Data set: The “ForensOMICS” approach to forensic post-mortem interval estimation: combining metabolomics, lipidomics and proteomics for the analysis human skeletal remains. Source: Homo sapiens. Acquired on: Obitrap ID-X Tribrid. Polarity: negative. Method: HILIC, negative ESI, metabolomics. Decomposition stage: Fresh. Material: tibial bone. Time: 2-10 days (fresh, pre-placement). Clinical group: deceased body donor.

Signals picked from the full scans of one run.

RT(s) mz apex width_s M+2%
99 409.094 1.6e5 9 -
99 751.209 1.5e5 5 -
99 608.255 1.3e5 4 -
99 662.104 1.2e5 3 -
99 470.124 1.1e5 3 -
99 412.182 1.1e5 8 -
99 736.362 9.8e4 3 -
99 542.257 8.8e4 4 -
99 665.289 8.3e4 3 -
99 568.271 7.8e4 4 -
99 368.155 7.7e4 6 -
99 539.244 7.6e4 8 -
99 529.261 7.2e4 8 -
99 447.133 7.2e4 3 -
99 959.266 7.1e4 4 -
99 621.297 6.7e4 4 -
99 410.166 6.5e4 7 -
99 569.255 6.2e4 3 -
99 525.229 5.8e4 6 -
99 734.344 5.4e4 5 -
99 385.133 5.1e4 3 -
99 443.138 4.8e4 3 -
99 724.361 4.6e4 3 -
99 425.127 4.4e4 4 -
99 493.034 1.6e5 2 -
99 712.101 1.6e5 3 -
99 441.158 1.4e5 3 -
99 493.140 1.4e5 3 -
99 485.236 9.4e4 9 -
99 681.356 9.3e4 6 -
99 454.192 8.8e4 7 -
99 484.201 8.5e4 3 -
99 439.193 8.3e4 8 -
99 405.173 7.4e4 6 -
99 541.261 6.9e4 6 -
99 428.176 6.8e4 5 -
99 385.221 6.8e4 8 -
99 677.325 6.6e4 5 -
99 572.267 6.4e4 5 -
99 357.140 6.4e4 7 -
